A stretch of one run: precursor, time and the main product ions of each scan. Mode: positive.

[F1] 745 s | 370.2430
above 33% of base peak | 289.215
8-33% | 290.219	307.228	261.224	271.206	179.106	221.152	335.224
below 8% | 243.215	245.225	308.231	222.152	177.160	317.212	81.068	193.125	95.086	191.142	262.222	219.134	161.130	272.212

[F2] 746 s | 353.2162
above 33% of base peak | 289.215	319.225	261.220
8-33% | 301.215	243.210	290.223	179.141	179.110	161.133	221.153	271.202	123.117	133.099	233.185	69.070	291.229	193.123	191.143	173.137	201.165	149.095	147.116

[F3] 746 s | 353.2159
above 33% of base peak | 289.215	243.210
8-33% | 319.232	261.222	221.154	271.203	179.107	301.213	290.220	233.192	291.232	133.100	245.224	173.129	111.083	149.097	191.142	95.085	161.130	225.161	123.115	81.069

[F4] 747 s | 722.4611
above 33% of base peak | 370.257
8-33% | 371.265	353.231	335.223
below 8% | 307.225	336.223	354.237

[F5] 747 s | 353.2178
above 33% of base peak | 289.217	319.227	261.219	301.211
8-33% | 271.204	245.229	290.217	243.212	291.228	173.134	221.153	81.069	179.139	149.095	179.107	191.144	161.132	215.181	163.149	233.192	262.217	133.104

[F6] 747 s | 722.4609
above 33% of base peak | 370.261
8-33% | 353.234	371.264	335.220
below 8% | 354.232	336.226	372.267	313.172	370.437

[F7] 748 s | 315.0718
above 33% of base peak | 300.062
8-33% | 301.066
below 8% | 302.070	272.069	299.059	285.038	159.117	229.053	271.065	199.147	121.098	95.087	67.054	281.227	161.097	163.062	257.046	259.164

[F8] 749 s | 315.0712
above 33% of base peak | 300.064
8-33% | 301.064
below 8% | 299.054	272.073	302.064	285.043

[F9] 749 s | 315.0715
above 33% of base peak | 300.062
8-33% | 301.069
below 8% | 299.052	272.066	257.048	199.137

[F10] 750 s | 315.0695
above 33% of base peak | 300.061
8-33% | 301.067
below 8% | 299.057	271.064	285.038

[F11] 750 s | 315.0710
above 33% of base peak | 300.063
8-33% | 301.065
below 8% | 299.057	272.066	302.066	257.037	271.064

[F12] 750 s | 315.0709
above 33% of base peak | 300.064
8-33% | 301.065
below 8% | 299.054	257.048	121.029	272.064	302.069

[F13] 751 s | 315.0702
above 33% of base peak | 300.063
8-33% | 301.066
below 8% | 272.065	299.050	299.080	302.064	271.052	257.040

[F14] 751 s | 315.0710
above 33% of base peak | 300.062
8-33% | 301.065
below 8% | 299.058	302.069	257.042	272.070

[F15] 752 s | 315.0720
above 33% of base peak | 300.064
8-33% | 301.065
below 8% | 299.056	272.070	271.048	299.113

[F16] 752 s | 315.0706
above 33% of base peak | 300.062
8-33% | 301.066
below 8% | 299.049	257.051	272.063	285.042	145.098	95.082

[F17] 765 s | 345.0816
above 33% of base peak | 330.077
8-33% | 331.073	315.059
below 8% | 302.071	178.108	280.081	300.146	329.055	332.072

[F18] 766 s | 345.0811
above 33% of base peak | 330.072
8-33% | 331.077	315.049
below 8% | 329.066	287.061	123.082	211.136

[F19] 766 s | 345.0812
above 33% of base peak | 330.075
8-33% | 331.076
below 8% | 315.051	287.057	329.071	302.086	151.037	259.070	332.077

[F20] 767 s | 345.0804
above 33% of base peak | 330.070
8-33% | 331.077
below 8% | 287.058	315.054	332.079	329.064

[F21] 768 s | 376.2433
above 33% of base peak | 302.185	293.183	292.201	209.131
8-33% | 218.130	294.194	208.134	358.245	303.190	275.212	315.170	164.106	358.289	85.063

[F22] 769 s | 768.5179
above 33% of base peak | 376.258	393.286
8-33% | 377.264	394.286
below 8% | 378.274	395.286

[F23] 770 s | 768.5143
above 33% of base peak | 376.259	393.283
8-33% | 377.263	394.290
below 8% | 395.271	378.272	394.454	393.423	393.473

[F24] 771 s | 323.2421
above 33% of base peak | 247.205	229.193	95.086	173.131	159.115	147.116	305.250	187.147	109.101	163.147	119.085	121.101	145.101	133.098
8-33% | 287.236	105.068	83.084	81.071	107.085	135.116	93.070	85.064

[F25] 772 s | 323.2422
above 33% of base peak | 247.205	229.195	305.245	95.085	119.084	159.115	147.117	287.236	187.147	173.132	133.102	81.070
8-33% | 149.131	121.101	131.086	107.086	135.117	105.071	109.102	163.148	161.131	83.086

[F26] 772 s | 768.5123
above 33% of base peak | 376.259	393.283
8-33% | 377.263	394.290
below 8% | 378.272	395.288

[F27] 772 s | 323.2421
above 33% of base peak | 247.206	229.194	305.248	173.133	147.117	95.087	81.070	133.100	145.102	159.115	109.101	107.086	187.147
8-33% | 137.095	105.070	121.101	119.086	93.070	69.070	287.238	163.147	161.130

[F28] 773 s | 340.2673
above 33% of base peak | 305.247	247.207
8-33% | 287.236	306.249	229.195	119.087	83.085	173.130	248.207	323.252	95.089	159.115	269.224	147.116	109.099	133.099
below 8% | 187.149	235.168	137.096	107.082	191.145	149.131

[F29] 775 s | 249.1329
above 33% of base peak | 95.013
8-33% | 83.049	147.080
below 8% | 91.053	119.086	121.102	79.053	96.016	129.068	93.071	81.071	84.051	125.056	105.069	148.078	229.124	130.071	151.086

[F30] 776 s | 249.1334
above 33% of base peak | 95.013	83.049
8-33% | 147.080
below 8% | 119.085	96.016	121.100	129.070	81.068	79.053	93.069	91.057	151.074	84.052	148.084	81.034	97.066

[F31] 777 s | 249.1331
above 33% of base peak | 95.013
8-33% | 83.049	147.080
below 8% | 119.085	121.100	81.069	93.069	129.071	96.016	79.053	91.054	84.053	151.074	148.083	105.070

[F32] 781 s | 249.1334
above 33% of base peak | 95.013	83.049
8-33% | 147.080
below 8% | 119.085	121.101	96.016	129.069	81.070	91.054	79.054	93.070	105.071	151.075

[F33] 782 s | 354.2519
above 33% of base peak | 193.158
8-33% | 133.100	175.149	194.166	319.227
below 8% | 301.210	113.093	291.228	149.095	273.219	135.111	320.229	163.140	255.212	203.134	159.116	221.176	91.077	134.102	147.081	79.051	302.257

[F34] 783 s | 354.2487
above 33% of base peak | 193.158
8-33% | 133.101	175.149	194.161
below 8% | 319.224	291.229	301.219	113.097	320.232	135.115	176.146	91.054	119.082	292.240	69.068	161.135	125.129	273.257	273.217	147.115	221.155

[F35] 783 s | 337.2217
above 33% of base peak | 193.158	175.148
8-33% | 133.100	194.160	135.116	113.096	149.096	119.083
below 8% | 161.131	273.222	91.054	291.232	95.085	69.071	107.084	176.150	292.235	173.130	111.080	205.153	123.119	121.097

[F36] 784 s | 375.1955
above 33% of base peak | 315.197	302.189	292.209	269.191	293.183	147.081
8-33% | 316.194	209.126	241.199	173.094	95.050	297.184	213.127	298.181	359.259	107.083	162.156	123.117	208.142	187.146	245.279	270.186

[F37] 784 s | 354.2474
above 33% of base peak | 193.158
8-33% | 133.101	175.148	194.162
below 8% | 319.225	291.230	301.214	113.097	273.225	91.054	221.153	95.087	149.100	135.119	176.149

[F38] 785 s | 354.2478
above 33% of base peak | 193.158
8-33% | 133.101	175.147	194.162
below 8% | 319.228	291.231	113.096	301.218	221.156	135.116	134.106	273.219	176.153	320.226	91.055

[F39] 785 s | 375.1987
above 33% of base peak | 315.211	269.196	292.217	297.182	147.079	203.144	302.181	293.192	302.215	189.157	189.130	215.140	209.124	148.077	174.097	180.068	127.044	241.161
8-33% | 208.134	275.172	282.352	162.097

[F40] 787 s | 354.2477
above 33% of base peak | 193.159
8-33% | 133.101	175.147	194.163	319.226
below 8% | 301.216	113.094	135.119	291.230	176.153	221.153	91.054	169.121	134.105	291.276	95.085

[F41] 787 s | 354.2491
above 33% of base peak | 193.158
8-33% | 133.100	175.148	194.162	319.223
below 8% | 291.228	113.095	301.215	95.086	119.082	135.116	176.155	283.203	111.078	134.108	302.216	203.138	273.225	91.053	123.118	161.132	221.153

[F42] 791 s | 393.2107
above 33% of base peak | 376.257
8-33% | 377.263	219.146	119.088	201.123	95.047	191.141	297.160
below 8% | 83.047	298.176	255.163	302.181	361.207	173.142	171.128	175.150	221.163	133.100	301.208	377.345	241.174	251.164

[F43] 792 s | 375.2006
above 33% of base peak | 83.049	95.048	201.128
8-33% | 191.144	302.186	202.133	292.207	175.150	269.185	315.195	177.124	96.052	133.091	67.053	96.071	119.086	121.097	175.077	135.129	293.186	316.191	209.146

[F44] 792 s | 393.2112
above 33% of base peak | 376.257	95.049	191.143	377.263	219.139
8-33% | 201.129	133.099	297.170	175.146	119.085	173.133	192.144	83.047	209.151
below 8% | 95.083	193.142	375.274	315.208	279.180	123.112	251.166	171.109

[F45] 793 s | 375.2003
above 33% of base peak | 95.049	83.050	201.128
8-33% | 315.195	191.144	67.054	292.193	297.179	202.128	177.126	333.211	302.179
below 8% | 113.099	119.085	229.112	96.050	287.202	269.188	231.141	133.095	173.135	121.102

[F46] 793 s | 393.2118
above 33% of base peak | 376.259	191.141	297.175	201.129	95.048	133.102	219.141
8-33% | 175.148	255.160	377.263	192.145	202.136	173.130	119.084	315.193	251.167	203.135
below 8% | 298.167	209.159	83.049	237.148	176.153

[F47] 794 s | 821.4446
above 33% of base peak | 375.216	393.225	297.176
8-33% | 315.192	113.094	376.219	333.210	309.171	357.210	298.171	394.232	358.214	411.241	175.148
below 8% | 201.126	191.138	334.205	323.182	231.139	287.192	333.279	205.157

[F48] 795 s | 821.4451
above 33% of base peak | 375.216	393.225	297.173
8-33% | 315.193	113.095	376.219	309.169	333.207	357.209	298.174	394.237	175.145	231.139	201.119	377.227
below 8% | 316.194	358.225	255.158	203.140	411.241	237.142	205.159

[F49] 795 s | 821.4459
above 33% of base peak | 375.215	297.175	393.225
8-33% | 333.211	309.166	315.193	376.223	113.098	357.215	316.195	255.159	310.174	323.192
below 8% | 175.146	394.229	298.181	287.198	201.126	411.240	205.157	251.156	237.149

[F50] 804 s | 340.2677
above 33% of base peak | 305.246	127.112	109.102	133.100	193.160
8-33% | 149.096	83.085	137.129	113.097	306.253	213.153	249.227	175.146	177.126	110.102	135.114	91.056	107.086	187.144	81.067	134.102	159.118

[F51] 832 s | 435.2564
above 33% of base peak | 147.044	165.055	235.205
8-33% | 111.116	97.099	253.218	83.085	69.067	135.120	109.100	179.146	217.206	125.092	119.049	137.127	133.103	218.199	166.057	161.134	165.128	151.112	148.048

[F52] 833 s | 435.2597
above 33% of base peak | 147.045	165.056
8-33% | 235.204	83.086	135.114	217.197	123.119	121.098	111.117	151.147	95.084	97.104	109.102	69.067	253.216	67.052	153.138	148.052	218.202	81.068	147.116	179.151

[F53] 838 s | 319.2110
above 33% of base peak | 273.220	147.080	301.216	161.095
8-33% | 274.225	175.111	203.141	189.126	148.083	119.084	245.222	217.157	302.218	283.207	163.145	149.095	231.209
below 8% | 95.086	189.157	97.064	133.102	255.207

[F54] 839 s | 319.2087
above 33% of base peak | 273.221	147.080	301.214	161.096
8-33% | 274.224	175.109	189.127	119.084	203.142	302.215	231.211	149.094	109.062	133.103	283.201	217.156	245.225	148.087
below 8% | 162.097	189.162	95.085	97.064

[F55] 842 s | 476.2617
above 33% of base peak | 163.039
8-33% | 335.261	164.046	325.096	336.262
below 8% | 261.223	123.043	147.051	207.116	181.051	124.043	193.079	145.018	145.049	153.060

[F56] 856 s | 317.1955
above 33% of base peak | 271.205
8-33% | 272.208	273.217	299.204	147.084	149.100	189.168	159.111
below 8% | 301.221	109.102	189.125	119.087	161.094	133.102	145.063	121.104	271.289	187.145	93.068	175.114	81.069	109.065

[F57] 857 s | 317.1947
above 33% of base peak | 271.204
8-33% | 272.210	273.222	147.078	301.219	189.161	299.197
below 8% | 95.084	133.102	175.111	190.164	203.140	147.116	105.073	149.096	121.099	145.095	161.131	197.145	107.096	157.101	202.132

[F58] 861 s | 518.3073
above 33% of base peak | 184.073	104.108
8-33% | 86.095
below 8% | 151.103	258.120

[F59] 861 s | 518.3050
above 33% of base peak | 184.073	104.108
8-33% | 500.309
below 8% | 163.104	105.111	501.303	325.085	85.062	181.119	258.114	277.177

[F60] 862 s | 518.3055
above 33% of base peak | 184.071	104.105
below 8% | 185.067	500.311	105.112	403.232	501.314	185.111	106.110	125.004	369.315	240.108	441.259

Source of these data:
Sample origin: Eremophila perglandulosa
MS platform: micrOTOF-Q II
Sample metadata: material: leaf extract; setting: eremean; phylogenetic clade: h
Title: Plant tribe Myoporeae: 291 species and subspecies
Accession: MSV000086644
